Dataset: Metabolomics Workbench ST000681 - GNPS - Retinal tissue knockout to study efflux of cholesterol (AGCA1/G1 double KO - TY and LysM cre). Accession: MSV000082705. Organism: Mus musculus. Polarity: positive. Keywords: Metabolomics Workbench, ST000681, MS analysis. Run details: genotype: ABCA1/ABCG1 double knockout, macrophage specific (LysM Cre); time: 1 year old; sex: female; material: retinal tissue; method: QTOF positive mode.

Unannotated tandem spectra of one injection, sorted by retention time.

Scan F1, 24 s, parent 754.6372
234.9166	386
270.8290	250
286.7996	487
292.8753	999
294.8711	693
308.8516	622
310.8475	520
332.8966	449
460.7036	263
466.7836	512
488.8279	429
540.7135	434
548.7883	476
558.6847	778
562.7610	262
564.7661	545
586.8110	594
656.6618	446
684.7911	309
736.6661	527
744.7434	953
754.6401	602

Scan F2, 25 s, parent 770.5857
234.9168	565
286.8027	370
292.8770	700
294.8710	780
308.8506	659
310.8480	849
332.8965	677
466.7844	392
488.8324	505
490.8284	345
540.7220	376
556.6913	387
558.6820	963
564.7673	417
572.8266	345
574.8204	335
582.7393	351
586.8051	430
744.7513	692
754.6506	999
754.7970	340
770.5840	359

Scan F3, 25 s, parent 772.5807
136.9399	478
234.9149	840
286.8010	494
292.8739	999
294.8718	904
296.8707	438
308.8500	610
310.8504	792
318.9188	419
332.8930	985
334.8956	482
460.7120	416
558.6759	523
574.8141	469
590.7959	575
656.6552	546
744.7397	736
754.6274	417
754.6538	481
770.4662	733
770.5700	433
772.5812	511

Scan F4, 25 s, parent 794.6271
234.9168	525
292.8765	647
294.8738	557
308.8509	633
310.8478	408
316.9206	459
332.8925	613
334.8867	301
490.8257	305
516.6777	425
518.6566	296
540.7189	335
558.6932	295
574.8167	355
672.7923	303
696.6523	275
736.6608	301
770.4773	320
770.5905	328
770.7947	430
772.4637	406
772.5272	999

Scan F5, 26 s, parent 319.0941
122.9248	17
136.9399	479
138.9382	702
202.9683	36
218.9436	419
220.9004	24
220.9411	277
234.9169	37
236.9155	156
300.9484	127
301.1080	44
301.1407	120
319.0963	999

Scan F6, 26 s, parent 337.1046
136.9401	192
138.9388	652
140.9364	77
176.8754	36
218.9442	47
220.9405	61
234.9176	274
236.9162	999
238.9125	144
300.9467	32
301.1390	39
318.9230	67
319.1003	380
334.8940	263
335.1005	27
335.1576	88
337.1066	742

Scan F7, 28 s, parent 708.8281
136.9410	284
176.8736	245
234.9165	999
236.9156	333
308.8490	602
316.9219	470
332.8955	909
334.8921	460
406.8251	186
425.1293	258
453.1683	418
504.7983	292
512.8719	298
512.8921	176
528.8376	161
530.8472	440
578.9037	223
602.7725	226
610.8512	498
628.8262	330
629.3102	202
708.8283	271

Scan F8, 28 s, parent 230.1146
55.0543	65
56.9673	40
81.0714	47
109.0955	55
119.0837	153
121.1029	449
123.0750	58
125.0945	78
135.0787	81
135.1118	61
135.1192	41
137.0954	681
139.1113	62
144.1002	158
149.1307	177
149.1443	64
153.1228	65
167.1381	68
177.1304	552
195.1350	712
213.1444	669
230.1132	999

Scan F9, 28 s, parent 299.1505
69.0347	28
129.0559	37
130.9396	51
135.0799	134
136.0839	56
147.0665	34
157.0491	51
165.0766	36
186.9980	29
195.1328	22
195.1432	38
213.1480	29
230.1147	52
267.1010	232
267.1441	39
277.0364	22
277.0835	999
277.1281	33
277.1772	22
277.2733	20
282.1423	27

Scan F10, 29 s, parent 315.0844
59.0622	113
130.9409	27
135.0795	65
136.0841	28
136.9415	47
165.0741	60
186.9991	47
230.1160	65
243.0564	35
249.1758	29
267.1018	181
267.1605	54
277.0831	999
277.1236	51
277.1454	33
299.0033	60
299.0740	36
299.1220	465
299.1549	85
299.1750	31
299.2230	32
315.0852	822

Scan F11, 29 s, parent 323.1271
136.9405	104
157.0459	23
166.9530	30
186.9974	34
217.0854	23
224.9836	41
267.0983	125
267.1366	53
276.9025	37
277.0828	823
277.1201	35
282.1384	42
299.0651	36
299.0898	50
299.1231	348
299.1594	109
299.1911	41
315.0839	999
315.1481	287
315.1837	70
315.2136	35
323.1257	418

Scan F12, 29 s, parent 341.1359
136.9390	38
160.9007	36
176.8763	69
213.0748	30
223.0841	36
225.0457	34
225.0881	31
259.1280	38
267.1018	109
277.0830	634
277.1205	52
282.1502	50
299.1181	302
299.1777	59
309.1216	31
315.0866	759
315.1592	119
315.1861	65
323.0710	37
323.0968	128
323.1292	759
341.1367	999

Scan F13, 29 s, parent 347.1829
136.9397	49
160.9028	35
166.9483	65
230.1196	37
267.0977	52
267.1814	33
277.0860	227
299.0857	83
299.1075	34
299.1254	145
305.2508	35
315.0803	295
315.1246	55
315.1716	49
323.0909	40
323.1281	409
323.1642	69
323.1925	53
341.0948	94
341.1330	474
341.1735	216
347.1836	999

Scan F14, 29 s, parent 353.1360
112.8950	58
136.9378	102
166.9476	71
255.1048	109
277.0834	140
299.1256	117
315.0811	142
315.0902	50
315.1045	66
315.1224	77
315.1528	71
315.1773	84
323.0867	47
323.1287	257
323.1588	117
323.1851	85
341.1366	523
341.1776	93
347.0650	45
347.1292	139
347.1817	999
353.1382	281

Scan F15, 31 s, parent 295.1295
114.8933	78
133.0626	112
135.0787	372
135.1151	54
136.9410	175
147.0638	55
147.1142	50
149.0222	396
150.0264	376
151.0282	395
157.0533	58
158.0525	98
177.1213	48
204.0987	64
207.0868	47
212.8396	57
213.1810	45
249.2155	49
277.2152	88
281.0800	91
281.1374	999
295.1288	800

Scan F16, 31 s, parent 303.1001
133.0645	355
136.9389	142
138.9394	206
149.0221	243
150.0253	234
205.0898	118
206.0915	131
277.2232	161
279.1976	128
281.1161	211
281.1425	208
281.1636	178
294.9201	124
295.0103	230
295.0967	165
295.1334	657
295.1858	177
297.0648	118
297.1110	349
297.1448	999
297.2456	195
303.1027	739

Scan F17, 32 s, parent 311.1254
114.8968	103
136.9388	97
138.9383	169
149.0220	126
150.0263	146
191.1036	114
209.1174	184
212.8462	125
258.9329	113
281.1210	222
281.1423	367
294.9323	147
295.0188	142
295.1304	356
295.1641	179
297.1124	176
297.1382	666
297.1945	106
303.1064	988
303.1548	98
303.2021	107
311.1237	999

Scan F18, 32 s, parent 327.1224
98.9850	122
160.8969	96
174.9907	265
233.0435	149
265.1765	125
281.1184	111
281.1573	113
281.1695	112
295.1361	136
295.1747	108
297.1193	100
297.1398	321
297.2059	90
303.1102	689
303.1279	143
303.1459	133
311.1301	739
311.1767	367
325.1002	160
325.1410	999
325.1840	253
327.1192	518

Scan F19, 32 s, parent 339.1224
174.9955	197
251.0005	196
281.1136	194
293.1696	112
295.1253	118
295.1422	137
297.1159	122
297.1464	307
303.1063	626
303.1437	134
303.1722	113
311.1286	577
311.1731	359
325.1364	999
325.1744	206
325.2526	117
327.0797	337
327.1199	555
327.1518	571
327.1871	144
327.2536	153
339.1231	316

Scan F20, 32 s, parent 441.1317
133.0645	33
147.0667	46
219.1353	29
267.1201	71
281.1128	28
293.1949	44
295.1333	42
303.1083	72
311.1293	78
311.1719	30
325.1330	59
325.1662	59
327.0719	36
327.1247	63
327.1529	82
339.1214	104
339.1711	86
339.2134	29
387.1404	53
387.1808	999
387.2255	100
441.1312	218

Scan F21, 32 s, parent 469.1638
267.1234	84
281.1040	40
295.1267	28
311.1245	33
325.1087	39
325.1385	99
325.1556	29
327.1514	73
339.1193	67
339.1358	27
339.1521	55
387.1024	33
387.1805	769
387.2288	48
387.2716	26
441.1273	222
441.1671	49
441.1983	192
441.2534	39
441.2914	43
452.1797	34
469.1612	999

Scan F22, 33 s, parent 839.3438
425.1355	270
453.1661	999
469.1607	35
839.3384	155

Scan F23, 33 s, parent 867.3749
425.1370	25
451.7283	61
453.1655	999
454.0571	122
454.0758	140
454.2521	69
454.3932	259
454.7195	300
454.8810	164
455.0618	110
867.3696	335

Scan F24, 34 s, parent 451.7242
133.0674	61
135.0790	309
147.0664	64
181.1095	40
194.1142	37
224.1131	55
263.1213	38
281.1353	211
299.1470	46
331.1259	54
347.1612	49
353.0716	37
353.0888	162
354.0788	37
395.1132	79
415.2116	999
416.2545	27
433.1529	68
445.2155	161
445.2371	887
445.2870	54
445.3144	154

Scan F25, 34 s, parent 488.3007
74.0980	120
415.2146	83
455.1707	247
473.2659	716
474.2733	999
488.3014	237

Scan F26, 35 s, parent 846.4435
119.0857	114
135.0805	42
281.1385	115
295.1178	32
397.2013	34
415.2109	999
432.2377	530
846.4422	399

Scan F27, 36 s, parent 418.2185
115.0549	35
117.0704	56
119.0864	999
120.0890	95
121.0921	27
133.0647	52
135.0795	140
281.1387	24
415.2134	800
418.2204	65

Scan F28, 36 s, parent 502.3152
88.1132	582
415.2132	44
437.1955	469
443.2083	21
460.2697	90
502.3175	999

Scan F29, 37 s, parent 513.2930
415.2160	23
437.1916	258
460.2722	38
471.1656	21
502.3188	999

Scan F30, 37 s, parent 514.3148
100.1130	32
119.0871	26
415.2113	30
437.1955	209
453.1664	46
460.2713	42
471.1783	33
502.3186	999
514.3206	151
